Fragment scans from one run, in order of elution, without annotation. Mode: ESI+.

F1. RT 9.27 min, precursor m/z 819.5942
vs [70-100%] at m/z 184.0730.
s [30-70%] at m/z 421.2921.
m [10-30%] at m/z 637.4828 / 185.0765.
w [0-10%] at m/z 817.5816 / 816.5699 / 762.4768 / 761.4796 / 760.4868 / 638.4851 / 422.2952 / 186.0783 / 146.9821 / 125.0006.

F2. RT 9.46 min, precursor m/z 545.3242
vs [70-100%] at m/z 184.0734.
s [30-70%] at m/z 545.3171.
m [10-30%] at m/z 543.3856 / 542.4431 / 423.3059 / 298.3425 / 185.0755 / 123.0422.

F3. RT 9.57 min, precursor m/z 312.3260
vs [70-100%] at m/z 312.3256.
w [0-10%] at m/z 130.1250.

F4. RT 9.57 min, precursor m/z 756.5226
vs [70-100%] at m/z 184.0733.
m [10-30%] at m/z 615.5000 / 599.5039 / 597.4894.
w [0-10%] at m/z 754.5075 / 616.5013 / 614.4872 / 613.4822 / 600.5097 / 598.4852 / 595.4822 / 313.2724 / 185.0779 / 109.1010.

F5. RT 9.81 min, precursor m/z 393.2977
vs [70-100%] at m/z 393.2962.
m [10-30%] at m/z 362.3180 / 281.1712.
w [0-10%] at m/z 363.3209 / 360.2977 / 291.2938 / 282.1729 / 264.2677 / 209.0784 / 184.0712 / 150.0275 / 149.0221 / 86.0962.

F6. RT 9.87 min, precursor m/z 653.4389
vs [70-100%] at m/z 653.4388.
w [0-10%] at m/z 651.4352 / 650.4757 / 500.4842 / 281.1248 / 281.0985 / 279.1239 / 211.0893 / 193.0812 / 184.0723 / 181.0856 / 180.1124.

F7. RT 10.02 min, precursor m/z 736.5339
vs [70-100%] at m/z 736.5344.
w [0-10%] at m/z 601.5154 / 592.5016 / 575.5068 / 556.4732 / 482.3098 / 364.2593 / 359.2584 / 337.2734 / 334.1419 / 263.2344 / 184.0740 / 180.1379 / 109.1022.

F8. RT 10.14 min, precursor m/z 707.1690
vs [70-100%] at m/z 707.1683.
m [10-30%] at m/z 184.0729.
w [0-10%] at m/z 705.5472 / 705.5096 / 705.4637 / 564.5103 / 563.5023 / 361.0277 / 357.0681 / 356.0696 / 355.0705 / 225.0581 / 223.0614 / 185.0767.

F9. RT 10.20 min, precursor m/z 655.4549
vs [70-100%] at m/z 655.4542.
w [0-10%] at m/z 653.4725 / 653.3546 / 644.8752 / 487.4117 / 375.2443 / 297.1307 / 247.1341 / 239.0874 / 221.1138 / 183.0645 / 181.0861 / 123.0778 / 123.0403.

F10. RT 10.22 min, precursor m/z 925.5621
vs [70-100%] at m/z 326.0618.
s [30-70%] at m/z 621.4873 / 290.0409.
m [10-30%] at m/z 925.5591 / 719.4640 / 623.4993 / 622.4890 / 308.0498 / 206.0191.
w [0-10%] at m/z 888.5374 / 624.5044 / 599.5060 / 327.0634 / 164.0074.

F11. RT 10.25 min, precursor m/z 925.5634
vs [70-100%] at m/z 326.0615.
s [30-70%] at m/z 290.0378.
m [10-30%] at m/z 925.5649 / 719.4611 / 624.5067 / 623.5020 / 621.4886 / 308.0501 / 206.0185.
w [0-10%] at m/z 888.5374 / 762.5076 / 622.4903 / 599.5032 / 327.0635.

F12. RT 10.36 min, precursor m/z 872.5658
vs [70-100%] at m/z 599.5025.
s [30-70%] at m/z 600.5062.
m [10-30%] at m/z 601.5071 / 573.4926 / 220.0383 / 184.0723.
w [0-10%] at m/z 872.5535 / 818.5302 / 574.4932 / 305.9807 / 274.0660 / 263.2356 / 176.0913 / 158.0811.

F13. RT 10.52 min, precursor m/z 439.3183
vs [70-100%] at m/z 173.0204.
m [10-30%] at m/z 437.2275 / 181.0829 / 174.0247.
w [0-10%] at m/z 439.3134 / 326.1346 / 309.1281 / 255.1185 / 251.1237 / 235.1298 / 209.0840 / 193.0840 / 179.0661 / 123.0415.

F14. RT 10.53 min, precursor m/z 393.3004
vs [70-100%] at m/z 134.0973.
s [30-70%] at m/z 393.2963 / 362.3158.
m [10-30%] at m/z 391.2504 / 391.2082 / 363.3247 / 360.3032 / 333.1775 / 323.2640 / 322.2475 / 277.1105 / 259.1364 / 237.1070 / 137.0570.

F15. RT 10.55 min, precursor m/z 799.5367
vs [70-100%] at m/z 184.0734.
m [10-30%] at m/z 799.5348 / 615.4972.
w [0-10%] at m/z 796.5422 / 784.5882 / 740.4922 / 739.4888 / 616.4994 / 613.4795 / 521.3044 / 519.2905 / 185.0767 / 146.9815 / 125.0003.

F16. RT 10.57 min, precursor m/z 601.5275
vs [70-100%] at m/z 601.5275.
w [0-10%] at m/z 599.4637 / 599.3615 / 598.4714 / 558.5049 / 557.5032 / 501.4424 / 323.1423 / 279.1546 / 211.0894 / 184.0719 / 179.0657 / 123.0404 / 95.0857.

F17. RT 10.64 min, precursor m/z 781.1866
vs [70-100%] at m/z 184.0729.
m [10-30%] at m/z 781.1866.
w [0-10%] at m/z 760.5745 / 759.5754 / 645.4791 / 643.4688 / 625.5132 / 341.3078 / 186.0751 / 185.0770 / 164.0071 / 120.9656.

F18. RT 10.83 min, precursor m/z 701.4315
vs [70-100%] at m/z 701.4308.
s [30-70%] at m/z 184.0733.
w [0-10%] at m/z 699.5151 / 699.4124 / 698.9759 / 698.4919 / 359.0311 / 355.0685 / 281.1371 / 255.1148 / 181.0833 / 163.0678 / 137.0585 / 123.0401.

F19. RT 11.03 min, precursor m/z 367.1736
vs [70-100%] at m/z 334.2857.
s [30-70%] at m/z 365.1885 / 195.1024 / 193.0847.
m [10-30%] at m/z 367.1706 / 365.2249 / 365.1515 / 263.2458 / 237.1061 / 223.0979 / 219.0967 / 197.0810 / 183.0640 / 163.0730.

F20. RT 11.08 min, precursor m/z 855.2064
vs [70-100%] at m/z 855.2044.
m [10-30%] at m/z 357.0719 / 356.0707 / 355.0697 / 299.0635.
w [0-10%] at m/z 583.5123 / 431.0870 / 429.0884 / 373.1013 / 371.0995 / 359.0270 / 300.0628 / 279.2671 / 223.0656.

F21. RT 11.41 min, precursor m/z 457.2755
vs [70-100%] at m/z 457.2777.
m [10-30%] at m/z 123.0402.
w [0-10%] at m/z 455.3696 / 455.2214 / 295.1556 / 267.1219 / 255.1237 / 237.1134 / 223.0941 / 197.0760 / 183.0604 / 181.0809 / 153.0515 / 137.0553.

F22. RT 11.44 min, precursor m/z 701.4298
vs [70-100%] at m/z 645.3665.
s [30-70%] at m/z 646.3699.
m [10-30%] at m/z 647.3719.
w [0-10%] at m/z 701.4387 / 699.5942 / 699.4134 / 698.6008 / 671.3863 / 535.4301 / 403.1928 / 369.1858 / 237.1086 / 184.0745 / 123.0395.

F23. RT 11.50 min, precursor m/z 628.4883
vs [70-100%] at m/z 560.5023.
s [30-70%] at m/z 561.5026.
w [0-10%] at m/z 626.3909 / 626.3091 / 625.3963 / 625.3010 / 562.5065 / 295.1536 / 255.1208 / 253.1081 / 223.0936 / 209.0829 / 195.0986 / 123.0437.

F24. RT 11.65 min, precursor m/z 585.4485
vs [70-100%] at m/z 585.4495.
m [10-30%] at m/z 209.0760.
w [0-10%] at m/z 583.4727 / 583.3836 / 583.3229 / 558.0148 / 529.4111 / 267.1231 / 251.1239 / 235.1296 / 193.0825 / 181.0863 / 137.0558 / 123.0406.

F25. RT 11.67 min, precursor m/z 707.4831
vs [70-100%] at m/z 639.4960.
s [30-70%] at m/z 640.4993.
m [10-30%] at m/z 641.5030.
w [0-10%] at m/z 642.5051 / 325.2071 / 90.9779.

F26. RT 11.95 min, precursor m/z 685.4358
vs [70-100%] at m/z 685.4359.

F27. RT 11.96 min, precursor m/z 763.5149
vs [70-100%] at m/z 101.0709.
m [10-30%] at m/z 625.5154 / 164.0085.
w [0-10%] at m/z 723.4901 / 717.4404 / 626.5168 / 624.5081 / 623.5013 / 621.4848 / 619.4756 / 603.5354 / 120.9645 / 102.1276 / 102.0745.

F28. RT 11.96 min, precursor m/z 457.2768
vs [70-100%] at m/z 457.2784.
w [0-10%] at m/z 455.2465 / 209.0804 / 197.0768 / 195.1023 / 193.0836 / 181.0848 / 123.0391.

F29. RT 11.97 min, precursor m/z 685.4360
vs [70-100%] at m/z 685.4359.

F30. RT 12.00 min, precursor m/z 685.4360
vs [70-100%] at m/z 685.4357.

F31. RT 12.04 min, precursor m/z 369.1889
vs [70-100%] at m/z 369.1907 / 223.0939 / 181.0867.
s [30-70%] at m/z 367.2141 / 367.1732 / 334.2889 / 255.1103 / 237.1105 / 209.0771 / 197.1136 / 193.0802 / 183.0621 / 179.0685 / 123.0419.

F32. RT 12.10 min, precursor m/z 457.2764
vs [70-100%] at m/z 457.2761.
m [10-30%] at m/z 181.0836.
w [0-10%] at m/z 455.3322 / 455.2216 / 455.1868 / 313.1638 / 265.1076 / 255.1209 / 237.1134 / 197.0789 / 195.0968 / 163.0775 / 137.0578 / 123.0433.

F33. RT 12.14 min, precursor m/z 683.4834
vs [70-100%] at m/z 615.4977.
s [30-70%] at m/z 616.5001.
w [0-10%] at m/z 617.5039 / 325.2142 / 267.1181 / 237.1111 / 90.9768.

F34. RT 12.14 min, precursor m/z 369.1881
vs [70-100%] at m/z 123.0419.
s [30-70%] at m/z 369.1884 / 367.1731 / 309.1689 / 295.1560 / 293.1385 / 237.1113 / 223.0927 / 221.1152 / 197.0784 / 183.0584 / 181.0838 / 177.0889 / 137.0550.

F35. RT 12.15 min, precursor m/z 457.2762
vs [70-100%] at m/z 457.2756.
w [0-10%] at m/z 455.3304 / 398.4210 / 267.1134 / 253.1061 / 237.1104 / 211.0925 / 209.0737 / 197.0777 / 195.0956 / 179.0709 / 167.0716 / 137.0537 / 123.0420.

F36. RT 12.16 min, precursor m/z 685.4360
vs [70-100%] at m/z 685.4348 / 615.4958.
m [10-30%] at m/z 616.4995.
w [0-10%] at m/z 683.4357 / 683.3610 / 617.5110 / 553.3004 / 381.1869 / 325.1604 / 295.1513 / 237.1092 / 181.0855 / 123.0401 / 90.9749.

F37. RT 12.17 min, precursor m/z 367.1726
vs [70-100%] at m/z 334.2827.
s [30-70%] at m/z 335.2889 / 279.1558 / 263.2470 / 237.1105 / 235.1294 / 221.1153 / 209.0752 / 195.0966 / 193.0833 / 181.0826 / 179.0679 / 163.0695 / 121.0607.

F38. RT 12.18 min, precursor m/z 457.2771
vs [70-100%] at m/z 457.2773.
w [0-10%] at m/z 455.3300 / 455.2233 / 323.1423 / 255.1174 / 251.1219 / 209.0806 / 179.0702 / 137.0546 / 123.0412.

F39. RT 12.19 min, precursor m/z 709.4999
vs [70-100%] at m/z 641.5106.
s [30-70%] at m/z 642.5140.
m [10-30%] at m/z 643.5173.
w [0-10%] at m/z 707.4893 / 707.4606 / 707.1644 / 181.0813 / 123.0403 / 90.9772.

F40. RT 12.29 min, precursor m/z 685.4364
vs [70-100%] at m/z 685.4359 / 615.4963.
s [30-70%] at m/z 616.5008.
w [0-10%] at m/z 683.6262 / 683.5557 / 683.4782 / 683.4230 / 683.3566 / 617.5035 / 379.2008 / 255.1217 / 253.1039 / 195.1018.

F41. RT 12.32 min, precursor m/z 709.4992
vs [70-100%] at m/z 641.5119.
s [30-70%] at m/z 642.5155.
m [10-30%] at m/z 643.5176.
w [0-10%] at m/z 707.4899 / 640.5534 / 495.2705 / 367.1715 / 340.2953 / 339.2880 / 295.1489 / 279.1512 / 197.0762 / 123.0417 / 90.9759.

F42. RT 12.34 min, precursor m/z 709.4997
vs [70-100%] at m/z 641.5136.
s [30-70%] at m/z 642.5147.
m [10-30%] at m/z 643.5189 / 640.5594.
w [0-10%] at m/z 707.4850 / 707.3538 / 707.1768 / 706.5037 / 706.4636 / 369.1985 / 209.0771 / 164.0776.

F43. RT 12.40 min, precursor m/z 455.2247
vs [70-100%] at m/z 237.1120 / 209.0769 / 181.0827 / 123.0394.
s [30-70%] at m/z 455.2204 / 323.1464 / 255.1214 / 235.1285 / 223.0950 / 207.0965 / 187.0354 / 179.1046 / 165.0517 / 137.0560.

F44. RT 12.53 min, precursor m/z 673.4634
vs [70-100%] at m/z 605.4748.
s [30-70%] at m/z 606.4772.
m [10-30%] at m/z 405.2968 / 383.3175.
w [0-10%] at m/z 671.5754 / 670.5891 / 607.4800 / 461.3632 / 440.3752 / 439.3721 / 384.3162 / 209.0817 / 197.0751 / 183.1716.

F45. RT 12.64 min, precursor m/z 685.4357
vs [70-100%] at m/z 685.4360.
m [10-30%] at m/z 683.6318.
w [0-10%] at m/z 683.5590 / 683.4441 / 381.1901 / 329.1666 / 293.1372 / 253.1064 / 251.1269 / 223.0952 / 197.0775 / 183.0614 / 181.0815 / 123.0414.

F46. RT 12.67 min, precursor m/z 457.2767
vs [70-100%] at m/z 457.2793.
w [0-10%] at m/z 455.3013 / 455.2648 / 455.2241 / 325.1504 / 295.1438 / 277.1377 / 235.1299 / 211.0911 / 197.0732 / 183.0622 / 123.0406.

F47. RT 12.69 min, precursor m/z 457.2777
vs [70-100%] at m/z 457.2776.
m [10-30%] at m/z 181.0852.
w [0-10%] at m/z 455.3329 / 455.2103 / 367.1709 / 323.1475 / 255.1181 / 235.1344 / 211.0917 / 209.0784 / 197.0776 / 165.0499 / 137.0574 / 123.0418.

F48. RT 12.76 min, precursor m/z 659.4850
vs [70-100%] at m/z 591.4972.
s [30-70%] at m/z 592.4966.
m [10-30%] at m/z 656.6029.
w [0-10%] at m/z 657.5872 / 657.5308 / 367.1806 / 313.1664 / 295.1461 / 223.0885 / 209.0790 / 197.0760 / 181.0853 / 123.0408.

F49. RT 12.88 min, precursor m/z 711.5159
vs [70-100%] at m/z 643.5297.
s [30-70%] at m/z 644.5300.
m [10-30%] at m/z 645.5325.
w [0-10%] at m/z 709.4988 / 646.5252 / 327.2285 / 181.0797 / 90.9779.

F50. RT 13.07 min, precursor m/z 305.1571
vs [70-100%] at m/z 305.1567.
m [10-30%] at m/z 303.1378.
w [0-10%] at m/z 249.1113 / 219.1333 / 212.2376 / 167.9933.

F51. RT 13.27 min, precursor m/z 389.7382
vs [70-100%] at m/z 343.1922.
m [10-30%] at m/z 361.2029 / 344.1983 / 210.9676 / 172.9541 / 154.9409 / 136.9302.
w [0-10%] at m/z 367.1989 / 362.2043 / 337.2033 / 319.1960 / 228.9788 / 192.9547 / 188.9157.

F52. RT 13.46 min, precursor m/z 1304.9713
vs [70-100%] at m/z 701.9606.
s [30-70%] at m/z 703.9567.
m [10-30%] at m/z 1304.9702 / 711.9539 / 702.9609 / 683.9471.
w [0-10%] at m/z 713.9590 / 712.9750 / 704.9514 / 685.9481 / 684.9472 / 681.9346 / 623.0430 / 622.0392.

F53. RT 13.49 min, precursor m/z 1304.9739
vs [70-100%] at m/z 701.9633.
s [30-70%] at m/z 703.9589.
m [10-30%] at m/z 1304.9760 / 711.9536 / 702.9693 / 683.9540.
w [0-10%] at m/z 713.9508 / 704.9596 / 685.9594 / 684.9498 / 622.0268.

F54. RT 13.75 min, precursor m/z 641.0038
vs [70-100%] at m/z 602.0292.
m [10-30%] at m/z 622.0250 / 603.0273.

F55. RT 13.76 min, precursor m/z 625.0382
vs [70-100%] at m/z 622.0289.
m [10-30%] at m/z 623.0323 / 540.0064.
w [0-10%] at m/z 558.0166 / 477.9896 / 475.9947 / 455.9881 / 393.9697.

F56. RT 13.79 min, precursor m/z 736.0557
vs [70-100%] at m/z 644.0121.
s [30-70%] at m/z 622.0299.
m [10-30%] at m/z 645.0109 / 131.0022 / 115.0353.
w [0-10%] at m/z 623.0364 / 602.0392 / 167.0256.

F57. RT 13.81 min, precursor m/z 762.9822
vs [70-100%] at m/z 140.0677.
s [30-70%] at m/z 721.9566 / 695.9728 / 677.9636.
m [10-30%] at m/z 739.9731 / 678.9681 / 622.0327 / 602.0273 / 141.0705.
w [0-10%] at m/z 740.9772 / 696.9700 / 675.9582 / 603.0131 / 540.0096.

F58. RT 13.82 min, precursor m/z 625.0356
vs [70-100%] at m/z 622.0286.
m [10-30%] at m/z 623.0316 / 540.0060.
w [0-10%] at m/z 558.0162 / 477.9893 / 475.9941 / 455.9881 / 393.9712.

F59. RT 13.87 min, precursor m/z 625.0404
vs [70-100%] at m/z 622.0285.
m [10-30%] at m/z 623.0314 / 540.0062.
w [0-10%] at m/z 558.0159 / 477.9886 / 475.9942 / 455.9874 / 393.9707.

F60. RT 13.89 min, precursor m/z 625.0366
vs [70-100%] at m/z 622.0284.
m [10-30%] at m/z 623.0315 / 540.0059.
w [0-10%] at m/z 558.0153 / 477.9894 / 475.9941 / 455.9870 / 393.9703.

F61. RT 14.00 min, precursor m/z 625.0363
vs [70-100%] at m/z 622.0289.
m [10-30%] at m/z 623.0317 / 540.0063.
w [0-10%] at m/z 558.0174 / 477.9894 / 475.9945 / 455.9874 / 393.9707.

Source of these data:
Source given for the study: food metagenome
Mass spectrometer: maXis
Preparation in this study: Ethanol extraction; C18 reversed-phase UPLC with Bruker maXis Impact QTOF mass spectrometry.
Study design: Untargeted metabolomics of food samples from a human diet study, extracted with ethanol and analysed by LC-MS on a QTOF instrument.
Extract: ethanol
Method: C18 RP-UPLC, Bruker maXis Impact QTOF
Material: food
Title: ONR - Human Diet - QTOF
